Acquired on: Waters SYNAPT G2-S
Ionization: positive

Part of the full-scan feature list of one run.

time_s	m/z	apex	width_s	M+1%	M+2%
953	492.281	2.0e2	2	-	-
954	331.212	3.4e2	1	-	-
955	491.285	2.1e2	1	-	-
955	448.257	3.0e2	1	-	-
955	111.092	3.0e2	1	-	-
958	690.155	2.1e2	3	-	-
958	477.260	1.9e2	4	-	-
959	345.281	3.9e2	3	-	-
959	172.134	2.8e2	3	-	-
959	688.146	3.5e2	1	-	-
959	158.013	2.1e2	2	-	-
959	331.214	2.4e2	2	-	-
959	274.181	2.1e2	1	-	-
959	147.011	3.4e2	3	-	-
960	171.150	3.9e2	4	-	-
960	492.278	3.1e2	2	-	-
960	158.012	3.1e2	1	-	-
961	170.130	2.0e2	2	-	-
961	279.092	2.1e2	7	-	-
961	158.997	4.0e2	4	-	-
961	274.176	2.6e2	1	-	-
961	171.113	2.5e2	1	-	-
962	421.234	2.2e2	4	-	-
962	447.270	2.5e2	1	-	-
962	274.179	2.9e2	1	-	-
962	448.254	4.1e2	1	-	-
962	136.062	1.9e2	2	-	-
962	492.280	2.5e2	2	-	-
963	175.625	3.9e2	1	-	-
963	111.092	2.7e2	4	-	-
963	308.709	1.9e2	2	-	-
963	331.211	2.6e2	2	-	-
964	244.642	2.4e2	2	-	-
964	171.149	4.2e2	3	-	-
964	448.248	2.3e2	1	-	-
964	634.314	2.1e2	2	-	-
965	331.715	3.1e2	2	-	-
965	125.109	2.2e2	1	-	-
965	331.216	4.2e2	1	-	-
965	291.140	2.6e2	1	-	-
965	333.149	1.9e2	1	-	-
966	171.113	3.7e2	2	-	-
966	129.103	2.9e2	3	-	-
966	492.278	2.1e2	2	-	-
966	268.178	1.9e2	2	-	-
967	345.282	4.0e2	3	-	-
967	140.002	3.6e2	4	-	-
967	170.129	3.3e2	2	-	-
968	477.263	3.6e2	1	-	-
968	448.252	3.7e2	1	-	-
969	147.011	3.4e2	6	-	-
969	136.061	3.2e2	2	-	-
969	274.180	3.2e2	3	-	-
969	194.117	2.8e2	1	-	-
969	447.264	2.1e2	3	-	-
970	158.012	2.3e2	3	-	-
970	150.113	2.3e2	2	-	-
970	140.001	4.1e2	3	-	-
970	331.212	3.1e2	5	44	-
972	171.150	3.3e2	4	-	-
972	448.255	2.1e2	2	-	-
972	125.108	2.0e2	1	-	-
973	136.062	2.3e2	1	-	-
973	170.131	2.7e2	5	-	-
974	447.244	2.1e2	2	-	-
974	194.117	3.0e2	2	-	-
974	447.270	2.7e2	2	-	-
975	688.163	3.0e2	1	-	-
975	448.256	2.2e2	2	-	-
975	268.180	2.0e2	1	-	-
975	345.280	4.1e2	2	-	-
975	463.248	2.1e2	1	-	-
975	171.113	1.9e2	3	-	-
976	175.625	3.9e2	2	-	-
976	513.310	2.1e2	2	-	-
977	558.318	2.4e2	5	-	-
977	256.099	2.1e2	2	-	-
977	331.713	2.1e2	1	-	-
977	361.179	2.0e2	1	-	-
977	421.235	2.8e2	1	-	-
977	447.261	2.2e2	3	-	-
978	176.126	1.9e2	2	-	-
979	170.129	2.4e2	3	-	-
979	150.112	2.2e2	2	-	-
979	448.253	2.7e2	3	-	-
979	244.641	2.2e2	2	-	-
980	171.113	2.1e2	1	-	-
980	689.152	2.0e2	1	-	-
980	105.034	2.0e2	1	-	-
980	274.178	2.9e2	3	-	-
981	361.178	2.3e2	2	-	-
981	688.153	4.4e2	5	-	-
981	170.129	3.3e2	2	-	-
981	359.164	1.9e2	2	-	-
982	448.270	2.4e2	1	-	-
982	345.281	3.6e2	3	-	-
982	298.106	2.2e2	1	-	-
982	111.092	2.6e2	7	-	-
982	688.142	2.0e2	1	-	-
982	477.259	2.0e2	6	-	-
982	345.286	2.1e2	1	-	-
983	279.091	1.9e2	4	-	-
983	194.116	2.4e2	3	-	-
985	325.210	2.5e2	3	-	-
985	558.318	2.6e2	3	-	-
985	140.001	4.2e2	4	-	-
986	125.107	2.2e2	2	-	-
986	513.310	2.2e2	2	-	-
987	301.677	2.0e2	2	-	-
987	421.233	2.5e2	1	-	-
988	446.263	3.8e2	1	-	-
988	244.641	2.1e2	1	-	-
988	634.309	1.9e2	3	-	-
988	331.211	4.1e2	2	57	-
988	492.274	2.7e2	2	-	-
988	194.117	2.1e2	2	-	-
988	147.010	4.4e2	3	-	-
988	136.062	2.0e2	2	-	-
989	171.149	3.7e2	1	-	-
989	513.308	1.9e2	1	-	-
989	491.281	3.9e2	1	-	-
989	492.281	2.5e2	2	-	-
990	171.112	3.1e2	2	-	-
990	477.260	2.1e2	5	-	-
990	171.115	2.2e2	1	-	-
990	147.010	3.2e2	1	-	-
990	158.012	3.0e2	1	-	-
990	345.283	3.7e2	6	-	-
990	331.210	2.7e2	1	-	-
991	448.259	2.0e2	2	-	-
991	448.251	3.2e2	3	-	-
991	274.180	2.2e2	2	-	-
991	205.161	4.4e2	1	-	-
991	634.318	2.4e2	1	-	-
991	331.713	2.5e2	2	-	-
992	421.230	1.9e2	1	-	-
992	559.312	2.0e2	1	-	-
993	345.278	3.2e2	1	-	-
993	150.113	2.7e2	1	-	-
993	279.094	2.6e2	1	-	-
993	171.149	4.0e2	3	-	-
994	688.155	4.4e2	1	-	-
994	205.663	2.0e2	3	-	-
994	274.183	2.3e2	1	-	-
995	331.212	3.3e2	1	27	-
995	513.308	1.9e2	1	-	-
995	175.625	3.9e2	3	-	-
995	125.108	2.3e2	1	-	-
995	194.117	2.2e2	5	-	-
996	345.280	3.8e2	4	-	-
996	558.318	2.3e2	2	-	-
998	170.129	3.2e2	3	-	-
998	274.178	2.4e2	4	-	-
998	104.071	2.6e2	4	-	-
999	171.115	3.0e2	5	-	-
999	171.149	4.0e2	4	-	-
999	229.052	2.9e2	2	-	-
999	331.213	2.8e2	2	-	-
999	448.254	4.0e2	2	-	-
999	688.160	2.6e2	1	-	-
999	176.127	3.0e2	1	-	-
1000	194.119	2.3e2	1	-	-
1000	477.261	2.0e2	2	-	-
1001	158.997	4.4e2	2	-	-
1001	175.627	2.9e2	1	-	-
1001	634.318	2.4e2	4	-	-
1001	125.107	2.0e2	1	-	-
1001	492.281	2.6e2	1	-	-
1001	331.208	2.2e2	2	-	-
1001	171.112	2.5e2	1	-	-
1001	513.305	2.1e2	1	-	-
1001	205.664	2.1e2	1	-	-
1002	345.287	2.2e2	1	-	-
1002	274.179	2.0e2	1	-	-
1002	361.176	2.3e2	2	-	-
1002	229.052	4.4e2	2	-	-
1002	158.012	3.2e2	1	-	-
1002	244.643	3.4e2	2	-	-
1003	333.147	2.1e2	1	-	-
1003	308.707	1.9e2	1	-	-
1003	147.011	4.1e2	2	-	-
1004	205.665	2.7e2	2	-	-
1004	477.258	2.0e2	2	-	-
1004	175.627	4.3e2	2	-	-
1005	308.710	1.9e2	1	-	-
1005	171.149	3.6e2	3	-	-
1005	274.177	2.3e2	2	-	-
1005	634.316	2.1e2	2	-	-
1005	136.062	2.0e2	4	-	-
1005	111.092	2.8e2	1	-	-
1005	463.248	2.3e2	1	-	-
1006	446.270	3.4e2	1	-	-
1006	129.102	2.2e2	1	-	-
1007	244.643	2.4e2	1	-	-
1007	205.664	2.0e2	2	-	-
1007	448.253	3.2e2	2	-	-
1007	170.129	2.9e2	2	-	-
1008	171.112	3.0e2	4	-	-
1008	331.212	3.0e2	1	-	-
1008	111.091	2.0e2	2	-	-
1008	279.090	2.0e2	1	-	-
1009	492.279	4.1e2	1	-	-
1009	147.011	4.0e2	3	-	-
1009	194.117	2.1e2	3	-	-
1009	477.260	2.7e2	4	-	-
1009	301.682	2.0e2	2	-	-
1011	244.644	2.3e2	2	-	-
1012	492.280	2.0e2	1	-	-
1012	274.182	2.8e2	1	-	-
1012	136.062	2.1e2	6	-	-
1012	365.211	2.4e2	1	-	-
1012	447.259	4.4e2	1	-	-
1012	158.996	3.6e2	1	-	-
1012	634.315	3.1e2	1	-	-
1013	331.213	4.1e2	1	-	-
1013	170.129	2.4e2	4	-	-
1013	688.148	2.8e2	1	-	-
1014	345.281	3.4e2	2	28	-
1014	325.212	4.1e2	1	-	-
1014	170.130	2.4e2	1	-	-
1014	158.012	2.9e2	2	-	-
1014	279.092	2.3e2	4	-	-
1014	292.139	2.1e2	1	-	-
1015	171.149	3.8e2	2	-	-
1015	492.274	2.4e2	1	-	-
1015	359.163	2.4e2	2	-	-
1015	274.180	1.9e2	2	-	-
1016	447.269	2.4e2	1	-	-
1016	170.128	2.1e2	1	-	-
1016	171.113	4.0e2	1	-	-
1016	688.154	4.0e2	1	-	-
1017	175.626	4.1e2	1	-	-
1017	446.271	3.4e2	3	-	-
1018	194.120	2.2e2	1	-	-
1018	279.091	2.1e2	1	-	-
1018	268.102	2.1e2	1	-	-
1018	279.094	2.4e2	1	-	-
1019	421.235	2.3e2	2	-	-
1019	274.180	2.1e2	1	-	-
1020	331.211	3.1e2	1	-	-
1020	114.092	1.9e2	2	-	-
1021	194.118	2.7e2	1	-	-
1021	463.244	2.0e2	2	-	-
1021	175.626	4.0e2	7	-	-
1021	345.281	3.6e2	10	-	-
1021	171.149	3.5e2	5	-	-
1022	477.260	3.4e2	1	21	-
1022	492.277	3.1e2	3	-	-
1024	170.129	2.3e2	6	-	-
1024	325.212	1.9e2	3	-	-
1025	634.315	2.0e2	5	-	-
1025	274.179	2.1e2	3	-	-
1026	194.116	2.1e2	2	-	-
1026	477.261	2.6e2	2	-	-
1027	189.058	2.1e2	3	-	-
1027	448.250	2.6e2	2	-	-
1027	171.113	2.9e2	1	-	-
1027	421.240	2.4e2	1	-	-
1028	104.071	2.1e2	4	-	-
1028	171.148	3.0e2	2	-	-
1028	274.178	2.6e2	2	-	-
1028	292.138	2.5e2	1	-	-
1029	175.625	4.3e2	1	-	-
1029	279.091	2.1e2	6	-	-
1029	477.263	2.6e2	2	-	-
1029	111.092	3.1e2	1	-	-
1029	688.155	2.1e2	1	-	-
1030	189.058	2.2e2	5	-	-
1030	331.213	4.1e2	2	-	-
1031	345.280	3.2e2	1	-	-
1031	244.641	2.4e2	1	-	-
1031	104.071	2.4e2	1	-	-
1031	111.092	2.9e2	1	-	-
1032	171.150	2.9e2	2	-	-
1032	150.113	2.3e2	1	-	-
1033	477.263	2.3e2	2	37	-
1033	170.129	3.0e2	6	-	-
1033	492.278	4.3e2	1	-	-
1034	448.251	2.4e2	4	-	-
1034	492.281	3.4e2	3	-	-
1034	125.107	1.9e2	1	-	-
1036	158.013	2.6e2	3	-	-
1037	279.095	2.8e2	2	-	-
1038	136.062	2.2e2	3	-	-
1038	268.179	2.5e2	1	-	-
1038	158.997	3.8e2	5	-	-
1038	477.261	2.0e2	2	-	-
1038	205.664	2.0e2	2	-	-
1039	194.118	2.2e2	3	-	-
1039	331.214	3.7e2	1	31	-
1039	274.180	2.7e2	5	-	-
1039	448.257	2.8e2	2	-	-
1039	125.108	1.9e2	1	-	-
1040	634.324	1.9e2	1	-	-
1040	158.014	2.2e2	1	-	-
1040	492.285	3.2e2	1	-	-
1041	292.139	1.9e2	2	-	-
1041	513.309	1.9e2	2	-	-
1041	634.313	2.2e2	1	-	-
1041	158.012	1.9e2	2	-	-
1041	171.112	3.1e2	1	-	-
1041	268.105	2.1e2	2	-	-
1042	688.160	2.1e2	2	-	-
1042	136.062	2.0e2	3	-	-
1042	124.041	2.4e2	1	-	-
1042	492.276	2.3e2	4	-	-
1042	149.023	1.9e2	1	-	-
1043	111.092	3.6e2	2	-	-
1043	447.271	2.6e2	3	-	-
1043	492.283	2.6e2	1	-	-
1044	256.965	2.7e2	1	-	-
1044	331.715	1.9e2	1	-	-
1044	205.166	1.9e2	1	-	-
1044	175.625	3.4e2	3	-	-
1045	308.705	2.6e2	1	-	-
1045	279.091	3.2e2	2	-	-
1045	492.275	2.1e2	1	43	-
1045	158.013	2.3e2	3	-	-
1046	229.053	4.4e2	2	-	-
1046	171.112	2.6e2	1	-	-
1046	503.270	2.0e2	2	-	-
1046	388.178	2.3e2	1	-	-
1046	171.149	2.8e2	2	-	-
1047	140.002	4.4e2	3	-	-
1047	446.271	3.5e2	2	-	-
1047	446.265	4.4e2	2	-	-
1047	147.011	4.3e2	3	-	-
1047	688.157	2.3e2	1	-	-
1047	634.315	2.0e2	2	-	-
1047	171.113	2.7e2	5	-	-
1047	492.281	2.6e2	4	-	-
1048	514.292	2.0e2	1	-	-
1048	170.129	3.0e2	2	-	-
1048	688.150	2.7e2	5	-	-
1048	175.624	3.5e2	1	-	-
1050	279.092	2.5e2	4	-	-
1051	377.172	1.9e2	3	-	-
1051	140.002	3.8e2	1	-	-
1051	150.113	2.4e2	1	-	-
1052	175.625	3.8e2	1	-	-
1052	140.003	3.8e2	1	-	-
1052	331.215	3.2e2	1	-	-
1052	136.062	2.2e2	7	-	-
1052	448.254	2.9e2	2	-	-
1053	477.264	2.1e2	1	-	-
1054	111.092	3.0e2	1	-	-
1054	331.211	2.2e2	2	-	-
1055	136.076	2.1e2	1	-	-
1055	447.247	4.0e2	2	-	-
1055	268.180	2.1e2	3	-	-
1055	446.262	2.2e2	2	-	-
1056	345.280	3.2e2	1	-	-
1057	129.103	2.4e2	1	-	-
1058	345.284	2.0e2	3	-	-
1058	492.279	2.4e2	3	-	-
1058	688.150	2.7e2	2	-	-
1059	333.145	1.9e2	1	-	-
1059	345.280	2.8e2	1	-	-
1059	274.179	2.1e2	5	-	-
1060	634.314	2.2e2	7	-	-
1060	171.112	2.0e2	4	-	-
1060	244.644	3.2e2	1	-	-
1060	147.012	2.5e2	2	-	-
1060	150.113	2.6e2	1	-	-
1061	492.279	2.8e2	5	-	-
1062	175.627	2.4e2	3	-	-
1063	175.625	4.2e2	2	-	-
1063	170.129	3.2e2	3	-	-
1063	104.070	2.3e2	2	-	-
1064	111.093	2.6e2	3	-	-
1064	194.117	2.5e2	1	-	-
1064	325.211	2.2e2	4	-	-
1064	345.283	3.1e2	2	-	-
1064	157.974	2.0e2	1	-	-
1065	688.155	2.7e2	3	-	-
1065	171.114	3.4e2	1	-	-
1065	171.149	2.6e2	2	-	-
1066	279.092	3.6e2	1	-	-
1066	274.178	2.1e2	3	-	-
1066	170.130	3.0e2	2	-	-
1067	170.128	2.8e2	6	-	-
1067	448.253	2.4e2	3	-	-
1067	147.010	4.2e2	2	-	-
1067	111.092	3.4e2	2	-	-
1067	175.626	3.6e2	1	-	-
1067	147.012	2.4e2	2	-	-
1068	175.622	2.7e2	1	-	-
1068	492.278	2.8e2	2	30	-
1069	345.284	2.9e2	4	-	-
1069	688.155	2.0e2	3	-	-
1069	463.246	2.3e2	3	-	-
1069	388.180	2.2e2	2	-	-
1069	477.265	2.0e2	1	-	-
1069	171.113	3.1e2	2	-	-
1069	448.253	2.5e2	1	-	-
1069	136.060	2.4e2	1	-	-
1070	345.280	3.2e2	3	-	-
1070	291.140	2.6e2	2	-	-
1070	176.127	2.1e2	1	-	-
1071	513.304	2.4e2	2	-	-
